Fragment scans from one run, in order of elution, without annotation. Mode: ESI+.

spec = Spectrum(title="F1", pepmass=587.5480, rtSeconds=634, data=[(587.5503, 1000), (80.9480, 17)])

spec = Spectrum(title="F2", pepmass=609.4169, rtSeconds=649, data=[(609.4147, 1000), (447.2974, 49), (175.1346, 53), (117.0912, 80), (107.9691, 80)])

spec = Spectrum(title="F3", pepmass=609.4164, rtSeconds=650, data=[(609.4140, 1000), (563.3786, 60), (438.2871, 65), (310.3200, 46), (233.1775, 56), (158.9634, 56), (117.0907, 42), (107.9673, 62)])

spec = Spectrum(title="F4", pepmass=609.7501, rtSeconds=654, data=[(609.7490, 1000), (563.3721, 34), (505.3295, 53), (447.2902, 34), (409.2639, 47), (389.2493, 73), (380.2428, 41), (371.2376, 34), (313.2005, 45), (238.9076, 35), (186.1222, 35), (175.1311, 36), (117.0915, 55), (107.9671, 45)])

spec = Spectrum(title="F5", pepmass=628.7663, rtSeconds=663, data=[(628.7643, 1000), (563.3758, 49), (505.3372, 72), (467.3135, 56), (447.2982, 68), (409.7707, 39), (409.2710, 42), (331.2125, 36), (226.9525, 107), (175.1327, 46), (175.0351, 40), (158.9636, 142), (157.1006, 45), (132.9869, 35), (117.0921, 46), (90.9766, 154)])

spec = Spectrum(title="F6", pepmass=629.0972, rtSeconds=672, data=[(629.0968, 1000), (622.4178, 24), (621.4176, 55), (583.3921, 25), (563.3756, 40), (505.3307, 78), (467.3144, 42), (447.2928, 80), (438.2951, 53), (429.2847, 20), (409.7653, 20), (409.2715, 33), (389.2546, 20), (372.2401, 21), (371.2434, 25), (351.2107, 20), (331.2081, 48), (226.9481, 65), (175.1321, 51), (158.9648, 66), (117.0888, 34), (90.9769, 44)])

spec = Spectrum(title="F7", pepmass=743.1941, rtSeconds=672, data=[(741.4955, 665), (739.4902, 389), (680.4592, 532), (679.4705, 576), (621.4209, 581), (583.4021, 394), (563.3738, 759), (525.3495, 527), (505.3222, 601), (496.8241, 641), (496.3322, 576), (467.3146, 374), (447.2857, 507), (437.2746, 399), (233.1745, 434), (175.1322, 1000), (158.9625, 404), (157.1244, 399), (117.0905, 916), (87.0446, 709)])

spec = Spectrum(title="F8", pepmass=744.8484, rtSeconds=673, data=[(744.8477, 1000), (737.5024, 110), (679.4732, 105), (622.4201, 56), (563.3814, 81), (505.3333, 152), (496.3400, 106), (467.8065, 74), (447.2919, 101), (438.7929, 53), (438.2893, 82), (409.2710, 128), (389.2515, 81), (371.2422, 56), (233.1754, 74), (216.9197, 106), (215.1440, 60), (175.1326, 69), (157.1211, 96), (117.0909, 185), (99.0805, 62), (87.0450, 58)])

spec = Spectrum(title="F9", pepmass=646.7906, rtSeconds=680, data=[(622.4214, 469), (621.4215, 398), (563.3757, 384), (525.3480, 365), (505.3333, 517), (496.8358, 365), (447.2935, 919), (409.2699, 498), (389.2437, 625), (351.2276, 403), (233.1739, 493), (226.9558, 550), (175.0293, 360), (158.9623, 597), (117.0911, 1000), (107.9679, 446), (99.0794, 441), (90.9776, 460)])

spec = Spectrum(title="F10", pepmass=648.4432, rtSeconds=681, data=[(648.4462, 1000), (646.4235, 36), (621.4169, 44), (563.3844, 67), (525.3480, 34), (505.3299, 37), (496.8376, 37), (496.3297, 42), (467.8168, 37), (467.3115, 41), (447.2929, 80), (438.2904, 45), (409.2676, 56), (389.2529, 62), (380.2462, 43), (351.2289, 34), (331.2107, 33), (313.1989, 32), (226.9514, 63), (186.1269, 36), (158.9662, 34), (117.0875, 37)])

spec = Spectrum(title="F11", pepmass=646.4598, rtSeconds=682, data=[(641.4429, 361), (621.4221, 804), (612.4133, 340), (563.3850, 684), (525.8492, 340), (506.3363, 271), (505.3385, 519), (496.3329, 337), (467.3115, 333), (447.2960, 746), (438.2898, 265), (429.2802, 302), (409.2665, 663), (400.2561, 275), (389.2525, 1000), (351.2305, 381), (244.1590, 313), (226.9512, 419), (175.1310, 883), (117.0930, 509), (107.9650, 268), (87.0453, 474)])

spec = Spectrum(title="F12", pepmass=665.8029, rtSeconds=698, data=[(663.4266, 173), (621.4235, 228), (564.3825, 101), (563.3817, 286), (545.3666, 80), (525.3498, 105), (505.3380, 86), (438.3004, 98), (409.2688, 153), (389.2528, 126), (380.7529, 80), (371.2401, 84), (233.1752, 104), (226.9505, 1000), (203.1308, 102), (175.1319, 144), (158.9628, 496), (136.0621, 89), (117.0915, 200), (90.9768, 209), (87.0457, 125)])

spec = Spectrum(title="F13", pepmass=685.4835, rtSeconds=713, data=[(683.4460, 384), (667.7855, 368), (667.4539, 497), (438.2910, 272), (409.2717, 497), (226.9505, 1000), (216.9219, 301), (175.1331, 407), (158.9635, 619), (117.0922, 354), (99.0809, 318), (90.9769, 344), (87.0449, 712)])

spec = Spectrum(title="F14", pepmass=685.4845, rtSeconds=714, data=[(679.4616, 320), (667.4582, 435), (621.4130, 327), (505.3472, 425), (496.8327, 399), (495.3251, 331), (447.2896, 277), (409.2681, 360), (389.2491, 317), (343.2251, 342), (243.9436, 291), (226.9486, 1000), (216.9174, 295), (175.0319, 295), (158.9628, 403), (117.0913, 597), (90.9782, 309), (87.0444, 457)])

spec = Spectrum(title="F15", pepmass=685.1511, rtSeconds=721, data=[(679.4761, 548), (621.4134, 428), (563.3809, 335), (525.8602, 380), (505.3363, 1000), (496.3327, 515), (467.3107, 677), (448.2927, 344), (447.2909, 904), (438.2921, 671), (409.7676, 311), (409.2662, 446), (389.2519, 455), (380.7487, 308), (331.2062, 332), (243.9385, 335), (226.9483, 581), (216.9200, 317), (175.1321, 545), (158.9615, 596), (117.0907, 542), (87.0445, 431)])

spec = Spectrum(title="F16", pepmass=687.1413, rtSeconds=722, data=[(687.1397, 1000), (685.4412, 41), (679.4576, 42), (667.4604, 29), (621.4168, 51), (563.3779, 65), (554.3828, 31), (505.3428, 39), (467.8135, 31), (467.3109, 47), (447.2942, 57), (438.2871, 41), (409.2659, 43), (389.2518, 45), (380.2462, 33), (371.2399, 26), (226.9502, 34), (158.9656, 26), (117.0928, 50), (90.9772, 26), (87.0441, 28), (81.0315, 24)])

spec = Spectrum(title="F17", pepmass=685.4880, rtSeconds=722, data=[(680.4665, 384), (679.4650, 645), (621.4168, 647), (603.4066, 375), (563.3785, 693), (525.3463, 384), (505.3356, 825), (467.3104, 696), (447.2875, 559), (438.7951, 355), (409.7695, 353), (409.2683, 542), (389.2548, 722), (380.2451, 510), (243.9404, 338), (226.9537, 791), (215.1446, 396), (186.1242, 418), (175.1338, 427), (158.9635, 501), (117.0907, 1000), (87.0446, 519)])

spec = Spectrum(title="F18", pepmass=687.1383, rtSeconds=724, data=[(687.1403, 1000), (679.4631, 61), (621.4225, 33), (563.3810, 26), (525.3550, 37), (505.3399, 51), (496.8359, 32), (496.3282, 27), (467.3046, 42), (447.2911, 54), (438.2885, 40), (409.7663, 24), (409.2655, 50), (389.2521, 57), (380.2467, 58), (331.2091, 25), (226.9510, 51), (186.1265, 43), (175.1359, 35), (117.0902, 33), (90.9788, 23), (87.0441, 26)])

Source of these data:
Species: Mus musculus
MS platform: maXis
Preparation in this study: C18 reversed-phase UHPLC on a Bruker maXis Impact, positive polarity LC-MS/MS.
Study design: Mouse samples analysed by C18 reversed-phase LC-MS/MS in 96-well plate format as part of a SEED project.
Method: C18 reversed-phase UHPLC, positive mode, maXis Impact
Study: SEED - select analysis files
Repository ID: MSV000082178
